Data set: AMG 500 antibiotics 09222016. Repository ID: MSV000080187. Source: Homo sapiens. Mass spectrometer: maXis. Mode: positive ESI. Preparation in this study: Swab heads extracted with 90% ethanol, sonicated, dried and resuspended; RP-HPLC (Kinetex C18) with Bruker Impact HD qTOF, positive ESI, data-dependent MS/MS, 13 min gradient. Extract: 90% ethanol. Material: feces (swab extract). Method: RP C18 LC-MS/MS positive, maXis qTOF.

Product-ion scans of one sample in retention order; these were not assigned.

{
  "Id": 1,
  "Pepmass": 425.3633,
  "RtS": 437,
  "peaks": [[79.0592,640],[81.0670,756],[93.0751,654],[97.0636,552],[111.0777,974],[119.0870,1119],[137.1331,538],[146.0490,640],[158.0771,538],[177.1269,523],[184.0407,538],[217.1567,610],[237.1555,509],[272.2154,640],[291.2444,581],[423.3404,1003],[423.3860,712],[425.3618,9999]]
}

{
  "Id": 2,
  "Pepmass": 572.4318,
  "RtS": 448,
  "peaks": [[137.0962,548],[144.0634,712],[165.0905,9999],[166.0933,1128],[572.4294,5175]]
}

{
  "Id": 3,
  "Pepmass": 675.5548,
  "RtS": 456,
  "peaks": [[147.1179,436],[184.0732,4428],[265.2521,469],[283.2636,2207],[284.2661,401],[339.2691,1022],[357.2792,9999],[358.2826,2385],[375.2925,427]]
}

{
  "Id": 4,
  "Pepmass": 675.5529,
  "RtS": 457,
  "peaks": [[125.0005,520],[184.0733,5556],[261.1855,449],[265.2517,447],[283.2634,2162],[284.2666,410],[339.2675,712],[340.2718,416],[357.2781,9999],[358.2824,2519],[675.5467,815]]
}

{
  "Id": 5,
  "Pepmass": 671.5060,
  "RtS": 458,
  "peaks": [[86.0969,191],[121.1051,164],[124.9988,617],[135.1155,173],[149.1311,262],[161.1334,212],[184.0732,3693],[283.2621,490],[357.2806,984],[358.2829,180],[367.3560,189],[369.3651,159],[669.4921,232],[671.5078,9999]]
}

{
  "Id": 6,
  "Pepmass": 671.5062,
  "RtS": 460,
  "peaks": [[125.0027,432],[184.0729,5478],[283.2618,265],[299.2577,503],[357.2763,457],[367.3563,236],[669.5008,287],[671.5073,9999]]
}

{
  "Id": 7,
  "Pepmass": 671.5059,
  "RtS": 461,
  "peaks": [[86.0980,516],[125.0006,1503],[184.0726,9999],[299.2613,1302],[669.4970,1290],[671.5031,5659]]
}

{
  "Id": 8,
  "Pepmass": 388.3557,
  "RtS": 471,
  "peaks": [[95.0890,632],[109.0635,812],[124.0736,745],[124.1211,880],[135.1144,1106],[149.0916,632],[162.1204,835],[169.0989,609],[180.1339,609],[237.1971,722],[267.2308,1061],[307.3231,722],[318.2857,903],[327.0779,700],[332.2976,722],[334.3128,632],[386.3559,2190],[388.3593,9999]]
}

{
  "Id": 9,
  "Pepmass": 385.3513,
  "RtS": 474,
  "peaks": [[83.0855,1219],[85.0662,884],[95.0887,1402],[157.0960,1128],[180.1378,1250],[193.1028,1219],[199.1074,1158],[215.1488,762],[233.1307,671],[249.1639,1006],[263.2731,884],[274.1759,884],[324.7839,1616],[337.3091,1128],[338.3458,2286],[378.3076,1341],[383.3365,5151],[385.3483,9999]]
}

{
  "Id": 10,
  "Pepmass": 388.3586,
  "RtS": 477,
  "peaks": [[81.0709,909],[82.0602,682],[84.0428,599],[91.0529,599],[97.0614,599],[124.0731,1219],[138.0963,909],[147.1001,579],[152.1095,599],[153.1210,971],[166.0685,702],[167.0840,579],[180.1401,579],[207.1173,826],[248.1307,682],[368.3419,661],[386.3205,1157],[388.3593,9999]]
}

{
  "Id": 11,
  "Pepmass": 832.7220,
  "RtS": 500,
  "peaks": [[117.0907,253],[177.1124,188],[283.2607,939],[284.2678,453],[311.2921,1112],[312.2953,271],[366.1550,231],[368.3755,166],[397.3512,277],[399.3663,773],[668.6298,376],[669.6426,182],[828.6308,286],[829.5859,1025],[829.6397,2396],[830.5847,376],[830.6459,1164],[832.7266,9999]]
}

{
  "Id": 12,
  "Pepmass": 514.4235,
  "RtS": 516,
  "peaks": [[98.0600,8852],[99.0629,792],[165.0904,9999],[166.0934,1037],[203.1055,474],[428.3620,1118],[429.3690,1042],[512.4087,657],[514.4241,1925]]
}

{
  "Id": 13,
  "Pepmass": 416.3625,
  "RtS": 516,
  "peaks": [[121.0615,337],[122.0723,453],[123.0790,815],[135.0799,310],[150.0668,916],[151.0748,6752],[152.0776,972],[164.0820,332],[177.0904,707],[191.1072,1549],[414.3830,537],[416.3640,9999]]
}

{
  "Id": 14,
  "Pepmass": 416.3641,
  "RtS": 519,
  "peaks": [[122.0737,554],[123.0800,489],[150.0666,1603],[151.0760,9999],[152.0804,1217],[177.0888,695],[191.1078,1133],[205.1172,663],[414.3828,2724],[416.3655,9955]]
}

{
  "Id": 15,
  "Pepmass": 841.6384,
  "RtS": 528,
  "peaks": [[255.2320,580],[256.2340,267],[257.2392,67],[283.2623,649],[284.2656,389],[285.2680,90],[585.3931,83],[613.4308,73],[837.6855,279],[838.6825,179],[839.6908,86],[841.6360,9999]]
}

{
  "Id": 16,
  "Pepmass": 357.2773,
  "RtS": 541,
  "peaks": [[105.0761,708],[131.0757,729],[133.1007,1073],[135.1142,729],[147.1152,944],[150.1375,751],[157.1038,665],[161.1329,1266],[169.1263,858],[173.1321,558],[191.1087,901],[193.1260,773],[201.1678,622],[209.1546,773],[215.1731,751],[248.1690,579],[281.1833,622],[357.2752,9999]]
}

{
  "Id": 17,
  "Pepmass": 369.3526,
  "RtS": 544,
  "peaks": [[81.0693,763],[95.0859,1949],[107.0854,676],[109.1017,1615],[119.0860,1426],[121.1023,858],[123.1155,1094],[133.1010,1638],[135.1159,1760],[147.1169,3188],[149.1322,1466],[161.1330,3344],[175.1485,1050],[179.1808,676],[215.1813,760],[243.2137,760],[259.2410,750],[369.3534,9999]]
}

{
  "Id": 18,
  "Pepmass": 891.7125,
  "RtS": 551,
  "peaks": [[255.2319,1848],[283.2622,9999],[284.2661,1717],[311.2943,1806]]
}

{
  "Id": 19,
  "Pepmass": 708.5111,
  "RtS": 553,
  "peaks": [[251.0447,1058],[279.0973,456],[327.0763,1870],[328.0792,492],[383.1391,2158],[439.2050,3239],[495.2636,6000],[496.2745,1167],[497.2736,539],[551.3299,2455],[552.3236,570],[607.3895,2795],[608.3953,1554],[609.3987,433],[663.4522,9999],[664.4603,3703],[665.4579,933],[708.5105,1437]]
}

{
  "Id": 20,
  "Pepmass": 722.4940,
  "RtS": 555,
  "peaks": [[95.0858,585],[147.1141,990],[251.0457,2204],[307.1137,866],[327.0779,5273],[328.0807,1575],[383.1407,2610],[439.2023,6201],[440.2090,726],[495.2669,9999],[496.2674,2834],[551.3292,1913],[552.3320,1203],[607.3922,2013],[608.3956,1209],[663.4538,9247],[664.4594,3774],[685.4431,1237]]
}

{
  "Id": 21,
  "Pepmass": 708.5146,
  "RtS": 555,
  "peaks": [[148.1219,1548],[216.8886,1100],[283.2661,2710],[327.0753,6904],[328.0832,1426],[334.2808,1304],[383.1374,2383],[439.2042,2342],[440.2150,1344],[495.2672,4765],[496.2724,2301],[551.3233,3808],[552.3175,998],[607.3979,1975],[608.3754,1222],[663.4592,9999],[664.4539,1853],[706.5567,1548]]
}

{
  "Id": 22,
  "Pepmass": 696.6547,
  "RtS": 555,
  "peaks": [[95.0832,663],[250.2538,580],[262.2574,2055],[263.2518,658],[280.2653,3105],[281.2737,740],[298.2755,982],[398.4012,508],[642.6216,537],[660.6255,1688],[661.6353,474],[678.6408,9999],[679.6444,3518],[680.6432,798],[696.6550,6933]]
}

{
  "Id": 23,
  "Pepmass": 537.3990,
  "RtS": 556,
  "peaks": [[117.0687,613],[143.0909,480],[154.1596,409],[281.2973,1885],[282.2810,9892],[283.2823,1387],[299.3043,2925],[520.5046,489],[535.4404,649],[535.5070,418],[537.3989,9999]]
}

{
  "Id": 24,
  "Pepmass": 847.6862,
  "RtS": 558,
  "peaks": [[255.2343,1236],[283.2645,9999],[284.2662,2030],[311.2945,1346]]
}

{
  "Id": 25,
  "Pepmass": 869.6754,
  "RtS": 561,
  "peaks": [[255.2273,157],[283.2649,346],[284.2685,309],[311.2946,217],[312.3031,62],[613.4350,79],[720.5128,52],[865.7197,423],[866.7286,174],[867.7173,62],[869.6728,9999]]
}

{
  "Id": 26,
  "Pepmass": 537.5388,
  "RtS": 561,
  "peaks": [[254.2469,467],[281.2932,3933],[282.2800,9999],[283.2838,1728],[299.3066,5312],[300.3124,685],[310.3061,564],[537.5368,4145]]
}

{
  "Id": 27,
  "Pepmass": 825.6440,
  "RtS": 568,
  "peaks": [[283.2636,270],[284.2679,230],[312.2995,50],[821.6886,160],[822.7021,116],[825.6447,9999]]
}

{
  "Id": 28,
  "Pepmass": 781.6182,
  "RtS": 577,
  "peaks": [[133.1010,51],[184.0747,54],[252.1781,54],[255.2377,100],[256.2336,54],[283.2600,159],[284.2646,110],[285.2661,78],[615.4501,54],[622.1545,70],[724.2594,56],[777.6382,110],[777.7350,54],[778.6719,75],[779.4307,58],[779.6771,88],[781.6166,9999]]
}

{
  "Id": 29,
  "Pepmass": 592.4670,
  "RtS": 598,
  "peaks": [[86.0973,774],[104.1068,6557],[110.0975,264],[124.9997,774],[161.0910,298],[164.0946,281],[165.0890,522],[184.0742,3928],[186.0806,378],[310.3165,499],[311.2862,453],[589.3546,424],[589.4420,447],[590.4998,264],[592.4729,9999]]
}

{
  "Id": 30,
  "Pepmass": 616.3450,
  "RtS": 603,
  "peaks": [[98.9828,590],[104.1083,564],[109.0281,424],[142.0263,859],[207.0032,409],[225.0136,776],[243.0248,1393],[268.0563,416],[286.0675,9999],[287.0698,1067],[313.2711,1207],[555.3781,787],[556.3788,458],[598.3386,462],[614.4497,1582],[616.3534,776]]
}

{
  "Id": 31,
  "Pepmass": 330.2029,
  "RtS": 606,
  "peaks": [[110.0736,854],[124.0881,7470],[125.0674,1036],[148.0862,915],[165.1114,2164],[189.1124,1036],[190.0961,2286],[207.1251,9999],[208.1241,1494],[224.0654,427],[230.1355,762],[246.0927,640],[272.1703,671],[308.9035,1463],[319.2224,1586]]
}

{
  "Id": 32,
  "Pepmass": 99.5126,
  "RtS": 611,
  "peaks": [[77.9981,1573],[80.9923,899],[88.0225,1086],[88.9368,599],[97.0092,9999],[98.0065,2995]]
}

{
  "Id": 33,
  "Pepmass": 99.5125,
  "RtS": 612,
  "peaks": [[87.0038,1673],[88.0045,2802],[89.0016,671],[92.9493,481],[96.0084,1378],[97.0097,9999],[98.0083,1285]]
}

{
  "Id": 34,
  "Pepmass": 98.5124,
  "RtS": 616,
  "peaks": [[86.0061,800],[87.0055,5390],[88.0039,2306],[90.9516,776],[96.0088,9999],[97.0086,2400]]
}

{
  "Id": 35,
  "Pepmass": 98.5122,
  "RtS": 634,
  "peaks": [[86.9668,1255],[87.0018,3020],[96.0094,9999],[96.0744,431]]
}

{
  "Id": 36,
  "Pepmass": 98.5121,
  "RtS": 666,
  "peaks": [[84.9518,1061],[86.0077,1363],[87.0042,9062],[90.9467,1212],[95.0138,2605],[96.0094,9999]]
}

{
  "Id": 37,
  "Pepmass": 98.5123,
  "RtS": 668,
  "peaks": [[87.0038,2325],[91.1186,1821],[96.0095,9999]]
}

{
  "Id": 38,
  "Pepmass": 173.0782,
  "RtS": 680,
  "peaks": [[113.9642,1182],[125.9675,1898],[130.9654,3332],[131.9643,1308],[143.9798,1097],[148.9406,1518],[148.9837,2531],[149.9361,1224],[150.9733,1097],[151.9332,1393],[167.9457,1308],[173.0809,9999]]
}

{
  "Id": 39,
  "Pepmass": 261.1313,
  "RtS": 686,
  "peaks": [[80.9491,944],[84.0799,535],[259.1093,786],[261.1313,9999]]
}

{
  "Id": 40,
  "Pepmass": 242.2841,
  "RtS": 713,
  "peaks": [[85.0993,593],[100.1207,409],[127.1389,409],[242.2861,9999]]
}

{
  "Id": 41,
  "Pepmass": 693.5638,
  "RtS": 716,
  "peaks": [[125.0007,171],[148.1211,196],[184.0729,4067],[185.0776,483],[186.0849,221],[283.2654,209],[313.2744,196],[326.3047,304],[358.3103,181],[550.4969,194],[552.5350,420],[690.5686,1626],[691.5118,224],[691.5731,578],[693.5649,9999]]
}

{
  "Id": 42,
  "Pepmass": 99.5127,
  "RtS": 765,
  "peaks": [[87.0041,4135],[88.0066,2408],[89.0040,419],[90.9449,576],[96.0096,7558],[97.0098,9999],[98.0054,646]]
}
